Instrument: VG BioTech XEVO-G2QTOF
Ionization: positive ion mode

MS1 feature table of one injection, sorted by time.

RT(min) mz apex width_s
12.65 425.165 1.4e2 10
12.65 182.189 1.2e2 6
12.66 236.143 3.4e2 4
12.66 130.161 3.1e2 2
12.66 321.136 1.5e2 3
12.66 132.138 1.4e2 2
12.66 565.141 1.2e2 8
12.66 113.107 1.1e2 7
12.67 130.156 2.3e2 5
12.67 279.094 1.5e2 6
12.67 231.094 1.5e2 6
12.67 369.206 1.3e2 4
12.67 149.024 1.1e2 5
12.67 153.140 3.0e2 5
12.67 225.166 2.2e2 5
12.67 351.178 1.6e2 3
12.67 337.204 1.3e2 3
12.67 153.128 1.1e2 4
12.67 251.183 1.1e2 7
12.68 337.214 1.2e2 3
12.69 122.096 1.2e2 5
12.70 525.236 2.6e2 4
12.70 353.207 2.1e2 6
12.70 507.221 1.5e2 3
12.71 429.002 2.3e2 13
12.71 112.090 1.8e2 3
12.71 132.139 1.2e2 1
12.71 112.087 3.0e2 3
12.71 170.097 1.6e2 2
12.71 206.887 1.1e2 4
12.72 365.171 3.1e2 11
12.72 391.282 1.3e2 4
12.72 381.163 1.1e2 3
12.73 158.113 1.6e2 5
12.73 116.108 1.1e2 4
12.74 363.152 1.8e2 5
12.77 116.070 3.4e2 6
12.77 286.913 2.0e2 4
12.79 302.899 3.0e2 3
12.79 153.958 2.7e2 4
12.79 99.969 2.5e2 3
12.79 169.088 1.4e2 8
12.81 176.951 3.6e2 3
12.81 92.503 3.1e2 4
12.81 180.005 2.2e2 4
12.81 136.061 2.0e2 5
12.81 92.006 1.7e2 4
12.81 93.502 1.6e2 6
12.81 92.001 1.3e2 3
12.83 186.956 3.1e2 2
12.83 258.911 1.9e2 5
12.83 81.518 1.8e2 2
12.83 179.995 1.4e2 3
12.83 125.989 1.6e2 2
12.84 170.962 1.2e2 5
12.85 138.977 1.9e2 5
12.85 127.969 1.4e2 5
12.86 137.963 3.1e2 8
12.86 157.999 2.5e2 5
12.86 140.948 2.2e2 3
12.86 139.976 1.9e2 3
12.86 108.961 1.4e2 5
12.87 125.964 3.0e2 5
12.87 130.008 2.3e2 5
12.90 176.954 2.9e2 3
12.90 124.955 1.9e2 4
12.90 242.985 1.3e2 3
12.91 282.905 2.7e2 3
12.91 146.978 1.9e2 2
12.91 149.931 1.3e2 2
12.92 160.983 3.4e2 2
12.92 199.975 2.6e2 1
12.92 243.882 2.0e2 3
12.92 286.905 1.4e2 2
12.92 166.955 1.2e2 2
12.92 341.806 3.1e2 2
12.92 258.888 2.6e2 3
12.92 166.985 2.0e2 2
12.92 213.892 1.6e2 2
12.92 161.982 1.2e2 3
12.93 125.962 2.2e2 4
12.93 353.830 1.5e2 3
12.93 284.904 2.2e2 2
12.93 283.908 2.0e2 1
12.93 159.982 2.0e2 3
12.93 285.911 1.8e2 3
12.93 313.815 1.8e2 3
12.93 190.958 1.3e2 3
12.93 158.981 1.1e2 3
12.93 284.915 2.6e2 3
12.93 140.953 2.2e2 3
12.93 140.470 1.5e2 3
12.93 139.470 1.4e2 4
12.94 255.917 2.3e2 3
12.94 253.908 2.1e2 3
12.94 242.980 1.6e2 4
12.94 158.002 1.5e2 3
12.95 109.524 1.2e2 7
12.96 146.981 2.0e2 5
12.96 234.952 1.7e2 4
12.96 170.964 1.2e2 8
12.96 303.885 1.7e2 4
12.97 199.986 3.0e2 7
12.97 181.976 2.6e2 3
12.97 180.991 2.2e2 6
12.97 168.967 2.0e2 8
12.97 102.031 1.8e2 3
12.97 127.968 1.8e2 8
12.97 111.982 1.6e2 5
12.97 137.988 1.5e2 6
12.97 274.860 1.5e2 3
12.98 109.023 3.3e2 11
12.98 90.006 2.2e2 7
12.98 115.964 1.8e2 6
12.98 99.512 1.4e2 6
12.98 143.040 1.3e2 4
12.98 167.985 1.1e2 9
12.99 223.987 2.7e2 11
12.99 158.002 1.8e2 9
12.99 126.957 1.3e2 7
13.01 178.466 1.3e2 14
13.01 161.465 1.1e2 6
13.04 193.929 2.0e2 5
13.04 111.970 1.6e2 6
13.04 138.997 1.2e2 4
13.05 176.972 1.1e2 6
13.06 111.521 3.2e2 6
13.06 180.987 2.1e2 7
13.06 158.006 1.5e2 9
13.07 97.970 2.3e2 8
13.07 131.968 1.5e2 8
13.07 141.985 1.2e2 10
13.08 219.927 2.4e2 10
13.08 147.932 1.6e2 4
13.08 147.971 1.4e2 14
13.10 242.428 2.3e2 12
13.10 157.997 1.7e2 7
13.10 139.988 1.7e2 8
13.10 138.477 1.4e2 7
13.10 187.959 1.3e2 3
13.11 181.977 1.8e2 6
13.11 178.994 1.2e2 12
13.11 149.954 1.1e2 6
13.12 193.929 2.4e2 2
13.12 258.889 2.1e2 14
13.12 114.969 2.0e2 16
13.12 142.965 1.9e2 12
13.12 111.985 1.8e2 11
13.13 183.984 3.0e2 3
13.13 90.508 2.9e2 14
13.13 143.958 2.4e2 12
13.13 128.970 1.4e2 13
13.14 89.937 1.3e2 5
13.15 96.959 2.9e2 5
13.15 125.962 1.1e2 5
13.15 287.885 1.1e2 6
13.18 184.957 1.5e2 6
13.18 172.958 1.1e2 11
13.19 258.885 1.6e2 9
13.20 186.986 1.7e2 8
13.21 159.961 3.6e2 10
13.21 143.962 2.4e2 5
13.22 112.954 1.1e2 9
13.23 96.961 3.4e2 20
13.23 195.996 2.5e2 6
13.23 117.932 2.0e2 2
13.23 102.034 1.5e2 9
13.23 187.960 1.2e2 2
13.25 131.969 1.5e2 5
13.26 169.961 1.3e2 6
13.27 234.945 1.2e2 6
13.27 126.956 1.1e2 6
13.28 185.983 1.2e2 6
13.28 154.997 1.1e2 7
13.31 97.970 3.0e2 11
13.31 196.001 1.2e2 4
13.32 202.954 3.1e2 3
13.32 135.940 1.2e2 4
13.32 184.962 1.2e2 12
13.33 126.970 1.4e2 9
13.33 169.975 3.6e2 5
13.33 275.881 1.5e2 6
13.34 89.508 2.9e2 3
13.36 112.953 1.6e2 3
13.36 128.971 1.2e2 9
13.36 172.979 1.1e2 4
13.39 200.971 1.4e2 5
13.39 125.965 1.2e2 5
13.39 199.987 2.2e2 10
13.39 169.966 1.9e2 5
13.39 187.960 1.9e2 6
13.40 142.957 3.3e2 4
13.41 276.897 1.4e2 9
13.41 153.128 1.1e2 4
13.42 182.959 2.9e2 7
13.42 131.968 1.7e2 3
13.42 112.956 1.2e2 5
13.45 117.932 2.2e2 3
13.46 186.980 1.8e2 8
13.46 202.947 1.4e2 10
